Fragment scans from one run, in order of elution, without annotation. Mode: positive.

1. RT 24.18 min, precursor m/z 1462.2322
1. 1324.427:183
2. 1325.282:430
3. 1338.303:209
4. 1339.220:999
5. 1355.198:299
6. 1412.471:172
7. 1413.221:639
8. 1427.035:185
9. 1429.105:242
10. 1445.147:214

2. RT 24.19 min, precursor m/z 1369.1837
1. 1249.110:100
2. 1337.080:999
3. 1337.755:42
4. 1352.382:33
5. 1353.179:149

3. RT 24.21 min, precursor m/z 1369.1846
1. 1247.372:27
2. 1248.119:108
3. 1336.056:999
4. 1351.949:156

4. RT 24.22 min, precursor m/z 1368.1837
1. 1247.110:141
2. 1335.100:999
3. 1335.888:27
4. 1351.121:148

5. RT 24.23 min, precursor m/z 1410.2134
1. 1079.969:108
2. 1084.753:122
3. 1160.973:74
4. 1233.105:72
5. 1249.079:307
6. 1322.272:320
7. 1323.086:999
8. 1369.093:108
9. 1375.942:120
10. 1395.295:239

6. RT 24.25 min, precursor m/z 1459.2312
1. 1235.155:190
2. 1249.163:344
3. 1323.129:686
4. 1336.621:654
5. 1337.273:999
6. 1353.148:450
7. 1410.318:179
8. 1411.179:670
9. 1425.244:469
10. 1427.190:177

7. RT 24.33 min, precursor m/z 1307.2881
1. 1099.258:48
2. 1113.208:54
3. 1187.155:268
4. 1220.129:25
5. 1273.697:20
6. 1274.635:200
7. 1275.279:999
8. 1291.161:156

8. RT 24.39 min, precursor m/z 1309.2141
1. 1101.160:28
2. 1115.247:28
3. 1188.361:38
4. 1189.219:184
5. 1277.117:999
6. 1277.842:22
7. 1292.653:86
8. 1293.290:151

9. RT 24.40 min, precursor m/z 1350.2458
1. 376.368:844
2. 688.205:788
3. 1128.388:875
4. 1166.289:790
5. 1175.293:763
6. 1189.147:887
7. 1235.527:999
8. 1246.491:817
9. 1247.290:741
10. 1263.420:808

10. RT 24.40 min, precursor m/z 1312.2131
1. 1103.063:30
2. 1117.117:35
3. 1189.073:26
4. 1190.216:43
5. 1191.117:259
6. 1278.549:261
7. 1279.218:999
8. 1295.030:360

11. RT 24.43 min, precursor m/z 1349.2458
1. 827.284:369
2. 935.542:672
3. 1126.958:557
4. 1247.551:444
5. 1261.234:356
6. 1282.040:543
7. 1298.648:444
8. 1303.901:898
9. 1330.995:676
10. 1332.257:999

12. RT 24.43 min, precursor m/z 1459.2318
1. 1249.071:175
2. 1323.092:326
3. 1336.230:264
4. 1337.087:999
5. 1352.504:193
6. 1353.138:324
7. 1410.998:399
8. 1425.154:314
9. 1427.085:150
10. 1443.045:150

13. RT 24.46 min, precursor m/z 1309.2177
1. 1100.082:39
2. 1114.268:32
3. 1187.240:59
4. 1188.157:315
5. 1276.073:999
6. 1291.563:103
7. 1292.231:300

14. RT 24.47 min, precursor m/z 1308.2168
1. 1099.140:49
2. 1113.145:70
3. 1187.146:436
4. 1201.158:51
5. 1273.655:21
6. 1275.121:999
7. 1275.941:35
8. 1290.068:52
9. 1291.200:469

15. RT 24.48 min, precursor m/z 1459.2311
1. 1234.115:169
2. 1248.257:259
3. 1322.189:370
4. 1335.653:585
5. 1336.282:999
6. 1351.930:614
7. 1410.353:453
8. 1424.277:370
9. 1426.267:173
10. 1442.211:291

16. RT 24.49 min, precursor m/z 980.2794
1. 149.045:655
2. 221.085:890
3. 225.044:500
4. 281.052:999
5. 285.010:277
6. 299.062:648
7. 341.019:915
8. 355.071:853
9. 359.030:631
10. 415.038:440

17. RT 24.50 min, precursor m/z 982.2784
1. 149.045:850
2. 221.085:999
3. 225.043:532
4. 281.052:942
5. 299.062:637
6. 341.019:804
7. 342.019:339
8. 355.071:712
9. 356.071:343
10. 359.029:539

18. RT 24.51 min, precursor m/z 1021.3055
1. 698.820:999
2. 812.017:781
3. 872.695:611
4. 889.679:608
5. 903.463:728
6. 937.436:868
7. 962.690:636
8. 982.953:671
9. 1004.201:612
10. 1005.087:592

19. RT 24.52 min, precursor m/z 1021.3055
1. 614.111:554
2. 626.471:584
3. 636.689:488
4. 663.953:633
5. 776.066:816
6. 833.553:478
7. 935.578:969
8. 948.278:999
9. 963.192:645
10. 1008.737:605

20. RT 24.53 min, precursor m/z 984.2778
1. 149.045:989
2. 221.085:999
3. 225.044:559
4. 281.052:833
5. 282.052:497
6. 283.049:560
7. 299.062:606
8. 341.019:552
9. 343.016:609
10. 357.069:550

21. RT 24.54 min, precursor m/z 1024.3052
1. 598.344:357
2. 724.380:339
3. 858.573:609
4. 874.397:999
5. 897.099:620
6. 937.065:488
7. 947.747:887
8. 961.419:320
9. 963.638:922
10. 1005.723:469

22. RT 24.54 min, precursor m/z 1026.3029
1. 705.855:548
2. 716.296:527
3. 805.134:999
4. 863.998:553
5. 939.143:978
6. 941.487:896
7. 965.875:489
8. 968.384:597
9. 1008.969:610
10. 1011.052:550

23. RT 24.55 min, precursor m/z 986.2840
1. 281.036:414
2. 283.060:592
3. 357.096:461
4. 430.160:536
5. 431.109:999
6. 432.108:779
7. 433.111:623
8. 505.126:745
9. 506.146:758
10. 507.133:654

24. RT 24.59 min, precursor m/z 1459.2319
1. 1250.177:167
2. 1324.174:185
3. 1337.127:235
4. 1338.139:999
5. 1353.553:145
6. 1354.250:217
7. 1412.217:223
8. 1426.050:528
9. 1428.049:150
10. 1444.093:155

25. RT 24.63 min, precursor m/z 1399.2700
1. 1189.290:178
2. 1263.318:142
3. 1275.334:90
4. 1276.426:227
5. 1277.280:999
6. 1293.298:391
7. 1351.033:294
8. 1365.351:124
9. 1367.251:91
10. 1383.375:105

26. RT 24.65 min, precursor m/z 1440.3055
1. 1236.388:197
2. 1273.545:316
3. 1337.206:374
4. 1352.200:231
5. 1380.419:194
6. 1383.341:262
7. 1411.566:280
8. 1423.018:340
9. 1432.645:171
10. 1440.311:999

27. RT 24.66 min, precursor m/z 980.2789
1. 149.045:694
2. 221.085:870
3. 225.043:480
4. 239.096:260
5. 281.052:999
6. 299.062:664
7. 341.019:950
8. 355.071:877
9. 359.029:633
10. 415.038:419

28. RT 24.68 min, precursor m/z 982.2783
1. 149.045:755
2. 221.085:976
3. 225.043:570
4. 281.052:999
5. 285.011:307
6. 299.062:513
7. 341.019:759
8. 355.071:627
9. 356.072:310
10. 359.029:496

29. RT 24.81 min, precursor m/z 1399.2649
1. 1175.200:81
2. 1188.231:83
3. 1189.239:159
4. 1263.237:118
5. 1276.489:301
6. 1277.285:999
7. 1293.042:566
8. 1351.293:220
9. 1365.318:184
10. 1367.264:84

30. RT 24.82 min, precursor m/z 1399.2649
1. 1174.055:74
2. 1188.147:139
3. 1262.088:90
4. 1275.533:297
5. 1276.235:999
6. 1291.516:122
7. 1292.303:274
8. 1311.042:92
9. 1350.266:165
10. 1364.243:206

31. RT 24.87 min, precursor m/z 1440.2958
1. 1279.070:63
2. 1309.923:51
3. 1313.729:49
4. 1336.926:35
5. 1353.036:200
6. 1356.464:158
7. 1388.491:40
8. 1396.688:35
9. 1422.744:68
10. 1440.293:999

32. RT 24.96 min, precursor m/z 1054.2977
1. 149.045:705
2. 221.085:935
3. 225.043:481
4. 281.052:904
5. 285.010:316
6. 299.062:663
7. 341.019:676
8. 355.071:999
9. 359.030:508
10. 415.038:355

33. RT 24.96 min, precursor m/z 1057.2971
1. 281.036:456
2. 355.020:999
3. 356.030:771
4. 357.026:593
5. 429.075:360
6. 430.096:403
7. 431.076:295
8. 504.099:374
9. 505.080:309
10. 1040.203:422

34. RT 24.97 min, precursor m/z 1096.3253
1. 355.201:133
2. 871.557:478
3. 905.714:200
4. 950.896:304
5. 1044.794:471
6. 1056.804:285
7. 1075.067:999
8. 1076.221:145
9. 1078.873:346
10. 1080.920:235

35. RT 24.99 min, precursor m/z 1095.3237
1. 739.732:416
2. 837.676:180
3. 1010.591:537
4. 1033.308:529
5. 1035.475:395
6. 1074.630:710
7. 1078.310:999

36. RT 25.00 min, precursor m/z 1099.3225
1. 795.170:999
2. 876.891:233
3. 996.593:265
4. 1011.038:518
5. 1021.856:345
6. 1051.543:824
7. 1053.357:343
8. 1062.950:529
9. 1075.979:329
10. 1090.819:130

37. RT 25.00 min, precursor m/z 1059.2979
1. 283.022:353
2. 355.056:711
3. 356.077:670
4. 357.091:999
5. 358.110:493
6. 431.105:479
7. 432.082:383
8. 505.104:440
9. 506.110:380
10. 1042.270:565

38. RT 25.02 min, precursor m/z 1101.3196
1. 401.128:357
2. 444.841:363
3. 772.528:536
4. 1013.068:384
5. 1048.892:391
6. 1076.164:999
7. 1077.167:453
8. 1083.119:300
9. 1083.807:459
10. 1093.039:299

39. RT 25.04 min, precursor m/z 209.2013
1. 100.121:243
2. 124.093:303
3. 139.091:517
4. 149.104:605
5. 152.120:668
6. 153.133:167
7. 166.202:90
8. 167.162:418
9. 182.185:999
10. 191.099:744

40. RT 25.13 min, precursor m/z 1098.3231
1. 784.139:189
2. 1038.333:293
3. 1040.816:219
4. 1069.682:144
5. 1075.906:999
6. 1079.545:661
7. 1080.225:379
8. 1081.083:266
9. 1081.990:245
10. 1083.568:181

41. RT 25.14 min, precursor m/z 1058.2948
1. 281.158:241
2. 282.079:216
3. 283.150:235
4. 355.079:901
5. 356.160:382
6. 357.223:999
7. 358.177:282
8. 431.236:417
9. 505.297:357
10. 1041.425:433

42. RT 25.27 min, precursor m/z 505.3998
1. 253.082:140
2. 280.963:231
3. 283.009:487
4. 403.315:123
5. 417.124:263
6. 445.159:267
7. 447.179:294
8. 487.356:544
9. 488.298:299
10. 497.127:999

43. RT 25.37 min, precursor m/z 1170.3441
1. 537.068:371
2. 886.925:999
3. 919.756:795

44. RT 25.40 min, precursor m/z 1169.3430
1. 1020.307:428
2. 1025.587:195
3. 1117.292:263
4. 1123.062:286
5. 1129.073:472
6. 1135.050:167
7. 1151.162:999
8. 1152.127:377
9. 1153.061:165
10. 1154.384:388

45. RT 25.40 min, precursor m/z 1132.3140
1. 281.072:328
2. 355.052:843
3. 356.175:515
4. 357.083:929
5. 429.114:782
6. 430.116:507
7. 431.096:999
8. 432.046:285
9. 505.172:300
10. 1115.377:615

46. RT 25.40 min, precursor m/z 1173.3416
1. 795.489:999
2. 1126.747:994
3. 1147.572:558
4. 1155.843:362
5. 1162.963:863

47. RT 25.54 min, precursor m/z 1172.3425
1. 576.518:242
2. 878.916:238
3. 919.891:343
4. 920.634:161
5. 937.447:301
6. 1064.681:226
7. 1128.270:221
8. 1131.446:231
9. 1154.133:999
10. 1154.910:175

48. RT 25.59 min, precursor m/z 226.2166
1. 100.119:999
2. 150.153:224
3. 152.143:30
4. 154.167:42
5. 166.092:912
6. 168.174:396
7. 181.863:33
8. 184.158:148
9. 208.253:209
10. 209.263:180

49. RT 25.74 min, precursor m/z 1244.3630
1. 1158.406:417
2. 1187.197:160
3. 1189.240:276
4. 1194.028:160
5. 1200.360:275
6. 1208.905:238
7. 1227.038:999
8. 1227.876:215

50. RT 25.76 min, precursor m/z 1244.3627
1. 1055.817:286
2. 1159.342:644
3. 1183.791:999
4. 1205.568:312
5. 1206.596:779
6. 1226.043:744
7. 1227.306:591

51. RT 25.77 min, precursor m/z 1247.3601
1. 947.133:221
2. 1088.579:256
3. 1115.188:219
4. 1186.702:516
5. 1199.978:233
6. 1232.463:999

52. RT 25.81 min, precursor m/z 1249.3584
1. 802.700:365
2. 838.521:328
3. 1161.096:380
4. 1193.885:307
5. 1198.982:999
6. 1210.106:786
7. 1225.842:396
8. 1231.193:807
9. 1232.146:648
10. 1238.926:569

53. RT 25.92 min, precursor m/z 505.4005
1. 253.104:203
2. 281.067:195
3. 281.994:202
4. 417.081:404
5. 421.057:203
6. 445.236:671
7. 447.280:222
8. 487.445:708
9. 488.353:485
10. 497.045:999

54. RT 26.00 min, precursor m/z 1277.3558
1. 147.066:295
2. 149.045:879
3. 221.085:969
4. 225.044:730
5. 281.052:999
6. 285.010:452
7. 299.062:598
8. 341.018:678
9. 355.071:744
10. 359.029:478

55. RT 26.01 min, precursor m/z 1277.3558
1. 149.045:799
2. 221.085:999
3. 225.043:779
4. 266.999:276
5. 281.052:930
6. 285.010:409
7. 299.062:676
8. 341.018:746
9. 355.070:711
10. 359.030:479

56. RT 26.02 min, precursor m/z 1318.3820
1. 781.758:600
2. 892.659:590
3. 997.859:670
4. 1151.236:750
5. 1259.297:544
6. 1263.202:489
7. 1269.740:618
8. 1276.367:511
9. 1278.006:502
10. 1300.693:999

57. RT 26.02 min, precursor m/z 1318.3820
1. 682.528:263
2. 1233.236:177
3. 1241.773:197
4. 1260.181:215
5. 1271.221:219
6. 1282.235:102
7. 1299.954:538
8. 1300.898:999
9. 1302.722:249
10. 1313.541:89

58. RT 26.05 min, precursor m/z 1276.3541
1. 281.052:371
2. 324.975:84
3. 341.006:250
4. 355.058:937
5. 415.050:73
6. 429.090:999
7. 503.035:557
8. 577.063:93
9. 1258.693:99
10. 1259.359:112

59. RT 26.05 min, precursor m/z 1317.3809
1. 1190.972:238
2. 1231.399:193
3. 1243.209:101
4. 1269.615:254
5. 1278.193:158
6. 1279.131:206
7. 1285.883:380
8. 1300.056:999
9. 1308.169:430

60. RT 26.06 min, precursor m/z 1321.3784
1. 852.051:403
2. 1215.935:397
3. 1235.699:114
4. 1261.598:414
5. 1268.074:635
6. 1286.307:451
7. 1292.901:425
8. 1296.335:999
9. 1303.296:760
10. 1307.827:257

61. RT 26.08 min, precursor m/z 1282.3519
1. 355.086:659
2. 356.107:457
3. 357.104:999
4. 429.057:481
5. 430.078:421
6. 431.050:725
7. 432.027:658
8. 433.133:417
9. 505.178:581
10. 1264.734:412

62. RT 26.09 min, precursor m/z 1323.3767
1. 357.218:542
2. 791.460:956
3. 1192.133:999
4. 1211.404:619
5. 1236.584:613
6. 1263.125:864
7. 1277.315:962
8. 1304.868:717
9. 1306.061:620
10. 1308.725:546

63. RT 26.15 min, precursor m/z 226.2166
1. 100.131:884
2. 127.118:41
3. 141.124:473
4. 150.170:206
5. 166.122:999
6. 167.190:591
7. 169.213:60
8. 180.137:38
9. 208.153:221
10. 209.186:160

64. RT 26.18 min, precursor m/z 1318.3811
1. 357.141:363
2. 835.532:318
3. 1268.065:943
4. 1275.746:332
5. 1281.297:377
6. 1281.971:442
7. 1282.815:507
8. 1284.289:413
9. 1301.222:585
10. 1302.823:999

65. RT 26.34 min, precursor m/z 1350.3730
1. 281.042:200
2. 324.996:130
3. 341.038:311
4. 355.060:859
5. 358.992:60
6. 415.024:56
7. 429.087:999
8. 503.144:479
9. 577.079:77
10. 1333.502:80

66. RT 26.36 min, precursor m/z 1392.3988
1. 1291.113:449
2. 1317.690:718
3. 1326.021:426
4. 1332.763:433
5. 1340.105:766
6. 1353.957:873
7. 1357.930:999
8. 1360.203:666
9. 1368.347:565
10. 1375.188:413

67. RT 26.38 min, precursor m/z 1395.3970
1. 1094.872:410
2. 1175.704:385
3. 1327.642:436
4. 1329.143:595
5. 1331.471:999
6. 1335.345:468
7. 1338.387:744
8. 1349.952:483
9. 1375.976:893
10. 1377.877:302

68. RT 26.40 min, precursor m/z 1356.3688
1. 355.058:501
2. 356.188:572
3. 357.098:517
4. 358.081:453
5. 429.111:689
6. 430.154:476
7. 431.116:999
8. 432.057:491
9. 505.122:546
10. 506.140:507

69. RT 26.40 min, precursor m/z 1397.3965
1. 836.535:468
2. 1143.798:501
3. 1145.132:644
4. 1233.421:575
5. 1309.020:437
6. 1336.420:446
7. 1339.897:586
8. 1361.766:903
9. 1367.129:803
10. 1379.979:999

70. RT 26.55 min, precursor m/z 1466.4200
1. 355.126:256
2. 537.509:400
3. 1251.704:407
4. 1331.870:503
5. 1406.924:427
6. 1409.568:388
7. 1419.348:305
8. 1447.718:398
9. 1449.339:999
10. 1449.953:581

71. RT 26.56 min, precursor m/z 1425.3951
1. 149.045:856
2. 207.033:290
3. 221.085:999
4. 225.043:768
5. 281.052:978
6. 285.010:428
7. 299.062:682
8. 341.019:700
9. 355.070:579
10. 359.030:475

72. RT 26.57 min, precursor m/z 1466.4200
1. 898.306:187
2. 1308.535:250
3. 1323.052:233
4. 1360.219:264
5. 1380.844:226
6. 1416.740:137
7. 1447.370:999
8. 1448.199:430
9. 1449.981:162
10. 1463.596:140

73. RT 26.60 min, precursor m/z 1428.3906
1. 340.984:391
2. 355.031:908
3. 356.097:576
4. 357.009:490
5. 429.053:999
6. 430.016:811
7. 431.071:796
8. 503.068:495
9. 504.142:548
10. 505.088:532

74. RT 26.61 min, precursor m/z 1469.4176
1. 1020.423:290
2. 1064.928:147
3. 1073.387:239
4. 1321.725:145
5. 1405.689:133
6. 1406.362:155
7. 1408.101:186
8. 1409.957:999
9. 1415.464:756
10. 1461.550:247

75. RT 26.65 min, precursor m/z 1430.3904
1. 355.055:56
2. 356.011:51
3. 357.094:69
4. 358.087:34
5. 429.157:42
6. 430.078:46
7. 431.058:100
8. 432.132:56
9. 505.130:53
10. 1430.375:999

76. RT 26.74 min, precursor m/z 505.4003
1. 252.946:274
2. 281.135:177
3. 282.935:292
4. 417.061:216
5. 445.343:260
6. 446.522:163
7. 447.351:366
8. 487.440:702
9. 488.365:515
10. 497.159:999

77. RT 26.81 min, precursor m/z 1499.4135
1. 149.045:806
2. 207.033:333
3. 221.085:972
4. 225.043:897
5. 281.052:999
6. 285.010:485
7. 299.062:636
8. 341.018:663
9. 355.070:559
10. 359.029:454

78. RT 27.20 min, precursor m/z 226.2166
1. 123.124:53
2. 127.131:32
3. 140.132:43
4. 141.119:220
5. 150.147:100
6. 166.113:413
7. 167.164:312
8. 208.168:91
9. 209.185:62
10. 226.213:999

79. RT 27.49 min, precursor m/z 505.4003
1. 253.041:387
2. 268.961:115
3. 283.041:113
4. 416.956:152
5. 421.334:136
6. 445.414:320
7. 447.308:364
8. 487.409:378
9. 488.437:439
10. 496.996:999

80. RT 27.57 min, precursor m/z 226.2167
1. 86.091:869
2. 100.110:938
3. 123.126:193
4. 141.145:496
5. 166.172:999
6. 167.214:733
7. 168.185:439
8. 169.213:102
9. 208.154:135
10. 209.178:71

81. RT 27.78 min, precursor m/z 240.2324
1. 100.127:999
2. 141.185:260
3. 154.180:174
4. 155.118:110
5. 164.134:265
6. 169.179:63
7. 180.150:466
8. 181.191:940
9. 182.202:224
10. 183.231:62

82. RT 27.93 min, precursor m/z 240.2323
1. 86.094:176
2. 100.092:999
3. 123.110:135
4. 141.104:263
5. 164.163:213
6. 180.142:439
7. 181.174:917
8. 182.233:218
9. 222.247:135
10. 223.246:163

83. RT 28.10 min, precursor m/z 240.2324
1. 86.103:154
2. 100.128:999
3. 140.177:71
4. 154.163:137
5. 169.202:72
6. 180.089:541
7. 181.197:884
8. 183.211:75
9. 222.263:197
10. 223.219:181

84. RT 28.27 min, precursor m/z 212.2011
1. 58.021:108
2. 127.115:221
3. 140.158:87
4. 141.142:999
5. 152.145:809
6. 153.180:646
7. 154.139:459
8. 170.216:169
9. 194.246:246
10. 195.209:184

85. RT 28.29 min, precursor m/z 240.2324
1. 86.115:198
2. 100.117:999
3. 140.131:38
4. 141.111:339
5. 154.149:194
6. 155.149:96
7. 180.092:477
8. 181.206:952
9. 183.216:58
10. 198.241:72

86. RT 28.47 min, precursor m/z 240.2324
1. 100.117:999
2. 140.159:34
3. 141.144:257
4. 143.188:41
5. 154.185:201
6. 155.181:85
7. 169.156:51
8. 180.117:472
9. 181.196:899
10. 222.212:140

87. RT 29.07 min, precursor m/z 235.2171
1. 125.163:51
2. 164.209:108
3. 175.035:999
4. 176.036:51
5. 177.196:183
6. 179.187:154
7. 193.220:122
8. 205.226:62
9. 217.188:628
10. 218.201:210

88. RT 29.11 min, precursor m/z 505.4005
1. 371.158:111
2. 420.149:127
3. 421.072:143
4. 445.129:424
5. 446.204:220
6. 447.261:540
7. 448.192:146
8. 487.308:916
9. 488.417:381
10. 497.156:999

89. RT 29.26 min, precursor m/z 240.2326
1. 86.089:175
2. 100.129:902
3. 164.212:237
4. 180.132:510
5. 181.189:999
6. 182.203:230
7. 183.211:108
8. 198.201:105
9. 222.244:139
10. 223.220:217

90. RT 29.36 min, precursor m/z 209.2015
1. 100.137:216
2. 124.111:285
3. 139.110:542
4. 149.037:507
5. 152.160:743
6. 153.197:201
7. 167.120:361
8. 182.220:999
9. 191.057:728
10. 192.171:582

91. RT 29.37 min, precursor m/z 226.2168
1. 86.122:760
2. 100.130:803
3. 141.117:422
4. 150.163:215
5. 166.109:999
6. 167.170:820
7. 168.166:360
8. 184.232:133
9. 208.257:166
10. 209.202:97

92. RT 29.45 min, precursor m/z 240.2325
1. 100.105:243
2. 123.110:26
3. 141.057:64
4. 154.169:22
5. 164.095:66
6. 180.110:146
7. 181.192:286
8. 198.128:21
9. 222.152:39
10. 240.233:999

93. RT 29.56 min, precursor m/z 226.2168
1. 86.098:332
2. 140.159:43
3. 141.082:192
4. 150.099:88
5. 166.107:446
6. 167.190:335
7. 169.154:59
8. 207.988:66
9. 209.121:57
10. 226.214:999

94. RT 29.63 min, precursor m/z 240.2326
1. 86.102:170
2. 100.117:999
3. 141.115:304
4. 164.174:300
5. 168.213:69
6. 180.139:591
7. 181.166:937
8. 194.223:71
9. 222.219:157
10. 223.186:202

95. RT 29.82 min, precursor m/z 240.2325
1. 100.106:951
2. 123.093:87
3. 141.125:270
4. 164.090:214
5. 168.193:76
6. 180.106:548
7. 181.174:999
8. 183.219:58
9. 222.185:147
10. 223.209:238

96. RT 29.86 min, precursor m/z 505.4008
1. 345.270:144
2. 421.105:119
3. 445.272:318
4. 446.091:253
5. 447.179:439
6. 448.144:150
7. 469.518:162
8. 487.371:729
9. 488.446:344
10. 496.854:999

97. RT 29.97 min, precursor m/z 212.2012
1. 72.104:935
2. 123.144:230
3. 126.132:116
4. 141.074:999
5. 152.192:707
6. 153.114:459
7. 155.187:146
8. 170.210:113
9. 194.182:187
10. 195.164:187

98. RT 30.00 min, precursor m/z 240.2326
1. 100.135:994
2. 123.166:98
3. 164.146:237
4. 179.231:52
5. 180.181:635
6. 181.182:999
7. 183.218:88
8. 198.243:90
9. 222.204:151
10. 223.277:162

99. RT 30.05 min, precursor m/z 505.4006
1. 375.156:85
2. 421.099:88
3. 423.122:110
4. 445.321:360
5. 447.134:292
6. 461.364:111
7. 487.256:381
8. 488.335:230
9. 496.927:999
10. 497.651:200

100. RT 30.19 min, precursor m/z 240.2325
1. 100.136:934
2. 123.106:116
3. 164.149:174
4. 168.217:85
5. 180.145:631
6. 181.201:999
7. 182.164:128
8. 198.149:101
9. 222.214:178
10. 223.185:141

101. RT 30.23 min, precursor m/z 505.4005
1. 399.190:117
2. 420.353:125
3. 421.002:356
4. 445.260:549
5. 446.234:293
6. 447.199:564
7. 487.393:548
8. 488.383:445
9. 496.911:999
10. 497.554:258

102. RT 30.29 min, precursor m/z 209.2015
1. 124.093:395
2. 139.175:605
3. 149.046:748
4. 152.148:726
5. 153.158:253
6. 166.207:179
7. 167.027:401
8. 182.234:999
9. 191.091:914
10. 206.239:85

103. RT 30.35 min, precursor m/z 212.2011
1. 86.121:856
2. 100.127:467
3. 123.128:146
4. 141.133:389
5. 152.098:396
6. 153.145:285
7. 155.115:76
8. 194.219:133
9. 195.202:95
10. 212.204:999

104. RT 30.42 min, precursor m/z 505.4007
1. 429.280:150
2. 445.188:461
3. 446.226:291
4. 447.277:461
5. 448.178:169
6. 462.808:152
7. 486.859:192
8. 487.675:330
9. 488.456:219
10. 497.086:999

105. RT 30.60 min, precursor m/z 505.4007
1. 389.188:65
2. 420.092:54
3. 423.219:61
4. 445.426:119
5. 447.156:151
6. 469.349:69
7. 487.371:244
8. 488.405:103
9. 497.025:560
10. 505.404:999

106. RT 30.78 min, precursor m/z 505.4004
1. 361.035:125
2. 389.227:122
3. 420.035:121
4. 421.050:130
5. 445.116:385
6. 446.119:140
7. 447.176:317
8. 487.215:442
9. 488.201:463
10. 497.071:999

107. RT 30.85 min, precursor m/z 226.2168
1. 86.106:325
2. 100.111:399
3. 141.104:185
4. 150.191:74
5. 166.099:511
6. 167.188:316
7. 168.164:106
8. 208.238:71
9. 209.183:53
10. 226.213:999

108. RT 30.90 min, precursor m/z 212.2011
1. 72.042:527
2. 86.120:999
3. 100.095:510
4. 123.143:198
5. 141.131:484
6. 152.097:385
7. 153.151:287
8. 154.150:159
9. 194.132:139
10. 195.204:133

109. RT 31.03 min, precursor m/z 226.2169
1. 86.114:653
2. 123.120:125
3. 127.132:54
4. 141.104:380
5. 165.168:68
6. 166.118:999
7. 167.206:548
8. 169.214:115
9. 208.187:194
10. 209.207:125

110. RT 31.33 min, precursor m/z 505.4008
1. 424.101:209
2. 431.265:157
3. 445.283:556
4. 446.233:276
5. 447.243:267
6. 469.503:166
7. 487.245:554
8. 488.289:399
9. 496.829:999
10. 497.484:292

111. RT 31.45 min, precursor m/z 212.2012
1. 84.978:88
2. 86.119:999
3. 100.138:437
4. 123.140:167
5. 126.118:81
6. 141.126:513
7. 153.142:204
8. 170.213:81
9. 194.142:131
10. 195.151:88

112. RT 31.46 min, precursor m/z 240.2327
1. 86.123:150
2. 100.113:999
3. 141.101:366
4. 155.136:79
5. 164.198:192
6. 180.124:624
7. 181.194:912
8. 182.203:211
9. 222.230:193
10. 223.236:178

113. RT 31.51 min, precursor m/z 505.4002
1. 387.180:142
2. 419.960:169
3. 431.257:130
4. 437.023:81
5. 445.004:225
6. 446.047:85
7. 447.195:382
8. 487.305:382
9. 488.244:194
10. 496.984:999

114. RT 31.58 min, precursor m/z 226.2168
1. 100.128:354
2. 141.107:174
3. 150.120:81
4. 166.107:471
5. 167.149:258
6. 168.193:104
7. 184.231:46
8. 208.220:65
9. 209.190:58
10. 226.216:999

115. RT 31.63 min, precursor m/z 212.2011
1. 85.112:144
2. 100.109:999
3. 108.097:135
4. 141.105:821
5. 152.173:573
6. 153.155:476
7. 154.138:292
8. 170.174:164
9. 194.194:195
10. 195.252:158

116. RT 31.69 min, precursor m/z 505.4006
1. 421.047:240
2. 429.354:170
3. 431.258:123
4. 444.995:317
5. 445.952:181
6. 447.122:310
7. 487.369:650
8. 488.422:446
9. 496.819:999
10. 497.513:353

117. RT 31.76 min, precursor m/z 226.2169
1. 72.061:25
2. 100.095:351
3. 127.092:31
4. 141.102:172
5. 166.105:528
6. 169.212:43
7. 184.195:39
8. 208.158:80
9. 209.088:40
10. 226.213:999

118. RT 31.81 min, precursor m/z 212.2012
1. 86.117:897
2. 100.112:530
3. 123.161:123
4. 141.105:430
5. 152.097:451
6. 153.179:212
7. 154.180:100
8. 194.195:164
9. 195.115:94
10. 212.198:999

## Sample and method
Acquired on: LTQ Velos ETD
Sample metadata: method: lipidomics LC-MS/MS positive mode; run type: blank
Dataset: Undiagnosed Disease Network Study Results, CSF lipidomics and metabolomics
